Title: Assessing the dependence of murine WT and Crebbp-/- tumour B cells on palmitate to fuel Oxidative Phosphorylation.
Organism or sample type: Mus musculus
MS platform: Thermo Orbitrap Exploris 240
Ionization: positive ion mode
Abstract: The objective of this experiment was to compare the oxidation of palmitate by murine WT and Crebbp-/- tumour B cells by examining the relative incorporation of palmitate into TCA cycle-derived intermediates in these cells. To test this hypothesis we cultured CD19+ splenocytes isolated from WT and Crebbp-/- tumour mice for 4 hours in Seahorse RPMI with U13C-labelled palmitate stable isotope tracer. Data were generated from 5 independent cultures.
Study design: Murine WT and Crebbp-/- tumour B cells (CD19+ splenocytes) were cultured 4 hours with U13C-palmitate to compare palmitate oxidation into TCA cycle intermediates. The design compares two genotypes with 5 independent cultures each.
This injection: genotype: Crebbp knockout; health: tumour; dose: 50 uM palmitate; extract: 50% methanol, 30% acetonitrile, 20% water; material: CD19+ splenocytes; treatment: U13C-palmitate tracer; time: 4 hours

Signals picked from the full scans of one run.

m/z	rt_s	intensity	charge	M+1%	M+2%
423.351	80	4.4e5	-	-	-
628.184	80	3.7e5	-	-	-
482.406	80	3.5e5	-	-	-
646.614	80	3.3e5	-	-	-
189.643	80	3.1e5	-	-	-
84.062	80	3.0e5	-	-	-
628.552	80	2.9e5	-	-	-
528.411	80	2.3e5	-	-	-
808.665	80	2.3e5	-	-	-
195.644	80	2.1e5	-	-	-
279.159	81	1.3e6	-	-	-
355.284	81	1.0e6	-	-	-
373.295	81	9.9e5	-	-	-
87.512	81	8.1e5	-	-	-
727.548	81	6.9e5	-	-	-
758.525	81	6.3e5	-	-	-
805.558	81	6.1e5	-	-	-
692.559	81	5.7e5	-	-	-
864.648	81	4.8e5	-	-	-
374.307	81	4.7e5	-	-	-
782.523	81	4.1e5	-	-	-
354.285	81	3.7e5	-	-	-
82.732	81	3.4e5	-	-	-
415.342	81	3.0e5	-	-	-
441.208	81	2.8e5	-	-	-
556.406	81	2.6e5	-	-	-
86.405	81	1.9e5	-	-	-
82.956	82	1.3e6	-	-	-
119.085	82	1.0e6	-	-	-
784.643	82	9.9e5	-	-	-
81.619	82	9.4e5	-	-	-
741.640	82	8.7e5	-	-	-
721.593	82	7.5e5	-	-	-
86.293	82	6.2e5	-	-	-
717.614	82	5.5e5	-	-	-
783.636	82	5.4e5	-	-	-
83.068	82	5.0e5	-	-	-
84.733	82	4.9e5	-	-	-
705.562	82	4.5e5	-	-	-
437.194	82	4.1e5	-	-	-
81.731	82	3.9e5	-	-	-
680.582	82	3.8e5	-	-	-
83.403	82	3.3e5	-	-	-
78.504	82	3.1e5	-	-	-
394.353	82	3.1e5	-	-	-
805.667	82	2.9e5	-	-	-
761.649	82	2.8e5	-	-	-
108.060	82	2.7e5	-	-	-
806.677	82	2.7e5	-	-	-
502.374	82	2.3e5	-	-	-
731.605	82	2.0e5	-	-	-
79.842	82	1.9e5	-	-	-
90.290	82	1.9e5	-	-	-
376.342	83	7.7e5	-	-	-
773.591	83	7.2e5	-	-	-
79.401	83	7.0e5	-	-	-
701.560	83	6.8e5	-	-	-
397.201	83	6.5e5	-	-	-
732.589	83	6.4e5	-	-	-
78.175	83	5.4e5	-	-	-
810.659	83	4.6e5	-	-	-
404.220	83	4.1e5	-	-	-
719.561	83	3.9e5	-	-	-
375.311	83	3.4e5	-	-	-
761.544	83	3.0e5	-	-	-
79.512	83	2.9e5	-	-	-
748.575	83	2.6e5	-	-	-
362.290	83	2.5e5	-	-	-
87.623	83	2.2e5	-	-	-
770.502	83	1.1e6	1	52	-
331.284	83	9.1e5	-	-	-
797.589	83	6.7e5	1	56	-
329.005	83	6.3e5	-	-	-
798.533	83	5.5e5	1	55	-
658.542	83	4.6e5	1	65	-
149.023	83	3.5e5	-	-	-
374.298	83	3.4e5	-	-	-
356.288	83	3.2e5	-	-	-
357.300	83	3.1e5	-	-	-
103.803	83	2.6e5	-	-	-
473.265	83	2.5e5	-	-	-
87.624	83	2.5e5	-	-	-
461.273	83	2.4e5	-	-	-
738.508	83	2.3e5	-	-	-
243.183	84	1.2e6	-	-	-
327.008	84	1.0e6	-	-	-
387.193	84	7.9e5	-	-	-
348.311	84	7.3e5	-	-	-
785.651	84	6.7e5	1	67	-
295.118	84	6.5e5	-	-	-
387.311	84	6.2e5	1	35	-
458.235	84	5.9e5	-	-	-
184.073	84	5.4e5	-	-	-
734.679	84	4.3e5	-	-	-
768.683	84	4.0e5	-	-	-
861.620	84	3.7e5	-	-	-
451.383	84	2.7e5	-	-	-
76.398	84	2.4e5	-	-	-
135.080	84	2.3e5	-	-	-
790.624	85	8.0e5	-	-	-
